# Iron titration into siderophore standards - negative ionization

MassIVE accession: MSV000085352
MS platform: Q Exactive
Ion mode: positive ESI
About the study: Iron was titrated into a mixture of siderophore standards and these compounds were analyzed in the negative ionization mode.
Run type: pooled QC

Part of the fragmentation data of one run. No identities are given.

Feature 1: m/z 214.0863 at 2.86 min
* 214.0863 [999]
* 149.9611 [262]
* 172.9772 [124]
* 90.9483 [69]
* 167.9717 [65]
* 212.0706 [38]
* 186.0550 [21]
* 131.9301 [20]
* 113.9640 [19]
* 131.9504 [17]
* 190.9877 [14]
* 154.9662 [8]
* 125.9642 [6]
* 183.9121 [6]

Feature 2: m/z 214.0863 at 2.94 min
* 214.0864 [999]
* 149.9611 [277]
* 172.9772 [128]
* 90.9483 [65]
* 167.9717 [62]
* 212.0707 [33]
* 149.9408 [25]
* 131.9299 [24]
* 113.9640 [23]
* 186.0546 [19]
* 190.9879 [14]
* 131.9505 [8]
* 183.9121 [7]
* 128.9510 [7]
* 131.9746 [6]

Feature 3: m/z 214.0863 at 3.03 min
* 214.0864 [999]
* 149.9611 [346]
* 172.9772 [155]
* 90.9483 [96]
* 167.9715 [74]
* 212.0704 [42]
* 131.9300 [32]
* 113.9641 [27]
* 190.9878 [20]
* 186.0552 [19]
* 131.9508 [18]
* 183.9124 [11]
* 128.9509 [9]
* 154.9674 [8]
* 108.9587 [8]
* 131.9743 [7]

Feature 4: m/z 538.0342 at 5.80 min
* 297.9401 [999]
* 322.9718 [683]
* 305.9858 [615]
* 466.9968 [554]
* 142.0687 [537]
* 538.0336 [478]
* 290.9997 [406]
* 350.9658 [403]
* 352.9839 [355]
* 351.9761 [338]
* 289.9915 [284]
* 494.0436 [268]
* 304.9787 [260]
* 494.9907 [245]
* 423.0252 [241]
* 360.0009 [240]
* 296.9561 [234]
* 279.9303 [205]
* 308.0040 [202]
* 188.0745 [202]
* 311.9707 [180]
* 187.0667 [177]
* 312.0064 [171]
* 321.9753 [135]
* 77.9942 [128]
* 392.9991 [123]
* 265.0468 [121]
* 297.9086 [112]
* 281.9864 [110]
* 77.9985 [103]
* 379.0375 [103]
* 377.0206 [100]
* 320.9543 [95]
* 186.9493 [88]
* 311.9240 [86]
* 77.9887 [86]

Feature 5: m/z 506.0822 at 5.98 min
* 319.0152 [999]
* 506.0822 [746]
* 337.0257 [359]
* 265.9887 [231]
* 283.9990 [214]
* 291.0374 [120]
* 435.0442 [88]
* 303.0392 [59]
* 311.9876 [49]
* 460.0954 [43]
* 312.0197 [27]
* 311.9401 [27]
* 273.0289 [22]

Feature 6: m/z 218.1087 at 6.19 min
* 218.1092 [999]
* 203.0857 [244]
* 176.9724 [115]
* 153.9373 [104]
* 135.9266 [56]
* 128.9510 [47]
* 194.9428 [38]
* 194.9821 [20]
* 149.0128 [20]
* 78.0162 [20]
* 205.8208 [17]
* 83.8825 [16]
* 199.1994 [15]
* 81.9710 [15]

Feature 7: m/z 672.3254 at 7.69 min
* 268.0970 [999]
* 314.1388 [442]
* 286.1075 [374]

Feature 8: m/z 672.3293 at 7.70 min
* 268.0970 [999]
* 314.1388 [451]
* 286.1075 [379]

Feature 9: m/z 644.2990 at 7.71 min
* 268.0969 [999]
* 286.1075 [385]
* 314.1387 [339]

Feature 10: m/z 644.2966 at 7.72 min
* 268.0970 [999]
* 286.1076 [392]
* 314.1388 [337]

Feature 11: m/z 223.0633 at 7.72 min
* 223.0639 [999]
* 140.9619 [235]
* 112.9673 [156]
* 209.0118 [156]
* 158.9724 [144]
* 207.0314 [78]
* 149.0235 [60]
* 96.9722 [47]
* 91.0578 [45]
* 210.9903 [34]
* 181.9879 [22]
* 176.9835 [17]
* 117.9460 [17]
* 130.9775 [15]
* 190.9981 [15]
* 95.0861 [14]
* 199.9974 [14]
* 132.9710 [13]
* 192.9805 [12]
* 106.1464 [12]
* 78.0209 [12]

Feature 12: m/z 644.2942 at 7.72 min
* 268.0970 [999]
* 286.1076 [375]
* 314.1389 [317]

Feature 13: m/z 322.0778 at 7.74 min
* 299.0619 [999]
* 281.0512 [179]
* 283.0304 [148]
* 267.0004 [28]

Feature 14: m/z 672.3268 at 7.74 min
* 268.0969 [999]
* 314.1388 [425]
* 286.1074 [359]

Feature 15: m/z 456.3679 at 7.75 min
* 171.0141 [999]
* 197.0661 [428]
* 153.0035 [336]
* 433.3533 [273]
* 179.0556 [174]
* 155.0193 [171]
* 137.0084 [39]
* 391.3054 [36]
* 415.3427 [32]
* 194.0302 [26]

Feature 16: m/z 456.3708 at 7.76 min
* 171.0141 [999]
* 197.0662 [461]
* 153.0036 [340]
* 433.3529 [276]
* 179.0557 [181]
* 155.0193 [176]
* 137.0085 [54]
* 415.3425 [37]
* 391.3060 [33]
* 194.0305 [21]
* 220.0836 [20]

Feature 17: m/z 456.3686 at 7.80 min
* 171.0141 [999]
* 197.0662 [468]
* 153.0035 [377]
* 433.3531 [341]
* 179.0556 [218]
* 155.0192 [197]
* 137.0088 [65]
* 415.3422 [54]
* 391.3077 [51]
* 194.0310 [29]
* 433.2943 [21]

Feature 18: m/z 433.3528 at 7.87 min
* 171.0142 [999]
* 197.0665 [442]
* 433.3512 [406]
* 153.0036 [254]
* 179.0555 [215]
* 155.0198 [132]
* 398.3053 [129]
* 312.1141 [102]
* 312.0838 [80]
* 78.0259 [71]
* 85.1016 [62]
* 388.2177 [57]
* 78.0219 [56]
* 312.1434 [54]
* 78.0295 [54]
* 312.0493 [48]
* 415.3427 [48]

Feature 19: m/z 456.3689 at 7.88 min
* 171.0140 [999]
* 197.0661 [440]
* 153.0034 [355]
* 433.3526 [290]
* 155.0190 [196]
* 179.0555 [194]
* 137.0084 [58]
* 391.3049 [34]
* 194.0302 [33]
* 415.3430 [29]
* 220.0819 [20]

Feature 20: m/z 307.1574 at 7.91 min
* 229.0017 [999]
* 307.1573 [387]
* 214.9858 [350]
* 219.9888 [349]
* 257.0325 [276]
* 261.0158 [226]
* 255.0534 [198]
* 213.0072 [175]
* 239.0583 [153]
* 247.0124 [145]
* 241.0375 [130]
* 230.9811 [120]
* 197.0120 [117]
* 203.0279 [101]
* 232.9966 [77]
* 198.9907 [75]
* 283.0847 [65]
* 225.0428 [54]
* 267.0903 [51]
* 187.9839 [41]
* 78.0238 [39]
* 141.9788 [34]
* 78.0275 [33]
* 248.9893 [32]
* 263.0312 [31]

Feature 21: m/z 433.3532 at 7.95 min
* 171.0143 [999]
* 197.0663 [492]
* 433.3526 [439]
* 153.0038 [298]
* 179.0556 [250]
* 155.0196 [160]
* 312.0823 [106]
* 312.1115 [106]
* 78.0252 [89]
* 78.0290 [83]
* 415.3411 [67]
* 78.0211 [51]
* 81.0705 [43]
* 134.9916 [41]
* 168.9150 [37]

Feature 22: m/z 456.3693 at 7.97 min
* 171.0141 [999]
* 197.0662 [454]
* 153.0036 [331]
* 433.3530 [296]
* 155.0191 [192]
* 179.0556 [177]
* 391.3054 [47]
* 137.0087 [44]
* 415.3409 [28]
* 194.0309 [27]

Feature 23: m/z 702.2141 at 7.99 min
* 355.0701 [999]
* 299.0617 [691]
* 359.0289 [655]
* 285.0099 [635]
* 91.0580 [556]
* 223.0640 [417]
* 429.0905 [389]
* 225.0428 [333]
* 371.1019 [289]
* 167.0557 [250]
* 149.0451 [151]
* 268.9782 [133]
* 341.0177 [130]
* 281.0519 [109]
* 297.0834 [100]
* 445.1179 [91]
* 312.1181 [88]
* 312.0877 [85]
* 324.9876 [75]
* 78.0269 [73]
* 303.0218 [65]
* 373.0805 [59]
* 227.0238 [56]
* 447.3546 [53]
* 283.0313 [52]
* 239.0955 [52]
* 78.0231 [47]
* 394.6994 [47]
* 114.0735 [44]
* 78.0306 [44]
* 133.1789 [38]

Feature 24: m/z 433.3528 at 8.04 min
* 171.0141 [999]
* 197.0661 [524]
* 433.3518 [366]
* 153.0034 [331]
* 179.0549 [191]
* 155.0193 [176]
* 312.0931 [94]
* 312.1233 [80]
* 194.0304 [59]
* 78.0281 [56]
* 78.0244 [53]
* 312.0606 [47]
* 140.9261 [43]
* 78.0203 [43]
* 114.8611 [42]
* 248.0065 [39]

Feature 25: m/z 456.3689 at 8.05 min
* 171.0141 [999]
* 197.0662 [470]
* 153.0035 [352]
* 433.3531 [337]
* 155.0192 [218]
* 179.0556 [204]
* 137.0083 [49]
* 391.3066 [41]
* 415.3424 [37]
* 194.0299 [30]
* 172.9937 [25]

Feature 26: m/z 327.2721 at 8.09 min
* 95.0165 [999]
* 327.2743 [383]
* 77.0060 [306]
* 118.0324 [73]
* 309.2614 [49]
* 81.0708 [32]
* 312.1021 [31]
* 98.9850 [30]
* 111.1171 [30]
* 97.1018 [27]
* 95.0859 [27]
* 312.1328 [24]
* 83.0863 [24]
* 78.0268 [22]
* 109.1020 [20]

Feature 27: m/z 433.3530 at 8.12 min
* 171.0140 [999]
* 197.0661 [485]
* 433.3518 [396]
* 153.0037 [320]
* 179.0558 [175]
* 155.0191 [148]
* 312.1141 [79]
* 312.1440 [68]
* 78.0296 [63]
* 312.0825 [59]
* 391.3068 [54]
* 415.3421 [43]
* 220.0819 [38]
* 334.1947 [35]
* 194.0296 [35]
* 184.1697 [33]
* 181.0696 [32]
* 222.1194 [31]
* 272.1779 [29]

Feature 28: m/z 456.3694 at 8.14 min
* 171.0140 [999]
* 197.0661 [457]
* 153.0035 [352]
* 433.3530 [282]
* 179.0555 [207]
* 155.0191 [187]
* 137.0085 [53]
* 391.3055 [33]
* 194.0301 [32]
* 415.3420 [28]

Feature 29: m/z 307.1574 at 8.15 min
* 229.0016 [999]
* 219.9887 [463]
* 307.1574 [439]
* 214.9858 [370]
* 261.0152 [336]
* 257.0329 [313]
* 255.0533 [209]
* 213.0067 [199]
* 203.0273 [188]
* 239.0587 [166]
* 247.0110 [137]
* 230.9811 [114]
* 197.0122 [112]
* 232.9960 [104]
* 225.0428 [90]
* 241.0374 [85]
* 275.0430 [66]
* 267.0903 [60]
* 198.9911 [60]
* 283.0844 [58]
* 248.9926 [39]
* 229.0416 [38]
* 252.0167 [30]
* 86.9903 [27]
* 105.0009 [25]
* 210.9917 [23]

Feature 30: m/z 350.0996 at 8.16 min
* 350.1005 [999]
* 309.1565 [148]
* 230.9993 [134]
* 312.0999 [84]
* 312.1301 [80]
* 312.0678 [74]
* 78.0261 [74]
* 259.0302 [67]
* 78.0220 [56]
* 216.9867 [50]
* 262.0364 [47]
* 199.0087 [45]
* 118.1180 [41]
* 269.0873 [40]
* 78.0177 [39]
* 241.0570 [38]
* 227.0393 [36]
